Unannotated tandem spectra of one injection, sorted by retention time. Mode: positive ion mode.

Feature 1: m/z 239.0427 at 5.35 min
| m/z | rel. int. |
|---|---|
| 178.122 | 999 |
| 136.112 | 242 |
| 148.076 | 155 |
| 179.125 | 137 |
| 109.066 | 68 |
| 137.095 | 59 |

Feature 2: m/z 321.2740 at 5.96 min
| m/z | rel. int. |
|---|---|
| 209.150 | 999 |
| 210.153 | 138 |
| 321.274 | 137 |
| 149.010 | 81 |
| 127.073 | 49 |

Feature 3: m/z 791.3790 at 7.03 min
| m/z | rel. int. |
|---|---|
| 184.072 | 999 |
| 407.185 | 203 |
| 605.550 | 192 |
| 606.558 | 103 |
| 408.190 | 99 |
| 788.624 | 76 |
| 603.542 | 43 |

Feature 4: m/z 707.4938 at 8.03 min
| m/z | rel. int. |
|---|---|
| 707.492 | 999 |
| 184.080 | 50 |

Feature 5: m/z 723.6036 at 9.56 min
| m/z | rel. int. |
|---|---|
| 723.604 | 999 |
| 184.074 | 62 |
| 361.278 | 42 |

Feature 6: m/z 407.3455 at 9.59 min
| m/z | rel. int. |
|---|---|
| 184.072 | 999 |
| 264.267 | 264 |
| 262.250 | 209 |
| 125.000 | 149 |
| 265.272 | 101 |
| 86.094 | 63 |
| 185.079 | 58 |

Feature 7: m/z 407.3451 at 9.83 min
| m/z | rel. int. |
|---|---|
| 184.073 | 999 |
| 264.267 | 338 |
| 262.252 | 217 |
| 124.999 | 104 |
| 185.075 | 60 |
| 265.272 | 57 |
| 263.259 | 55 |
| 86.094 | 47 |

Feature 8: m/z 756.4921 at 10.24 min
| m/z | rel. int. |
|---|---|
| 184.072 | 999 |
| 756.494 | 403 |
| 367.323 | 187 |
| 368.322 | 61 |

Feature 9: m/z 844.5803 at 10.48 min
| m/z | rel. int. |
|---|---|
| 844.584 | 999 |
| 184.074 | 370 |
| 284.809 | 65 |
| 389.247 | 55 |
| 190.901 | 44 |
| 203.051 | 38 |

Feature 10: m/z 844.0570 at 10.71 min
| m/z | rel. int. |
|---|---|
| 844.058 | 999 |
| 184.071 | 96 |
| 190.898 | 63 |
| 475.289 | 55 |
| 649.411 | 54 |
| 337.107 | 49 |
| 200.121 | 44 |
| 707.451 | 44 |

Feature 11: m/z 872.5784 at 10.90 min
| m/z | rel. int. |
|---|---|
| 872.576 | 999 |
| 417.247 | 71 |
| 475.289 | 56 |
| 849.568 | 56 |
| 190.901 | 52 |
| 533.331 | 42 |
| 591.365 | 38 |
| 707.441 | 36 |
| 649.413 | 33 |

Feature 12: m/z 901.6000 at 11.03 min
| m/z | rel. int. |
|---|---|
| 901.598 | 999 |
| 899.619 | 48 |
| 899.774 | 42 |
| 897.747 | 41 |
| 99.082 | 41 |
| 649.421 | 38 |
| 823.527 | 38 |
| 707.460 | 37 |
| 200.117 | 32 |
| 533.338 | 30 |

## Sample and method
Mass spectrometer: maXis
Sample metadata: run type: blank; method: C18 RP-UHPLC, positive polarity, Bruker maXis Impact
Study: GFOP - Food - Plate5 meat
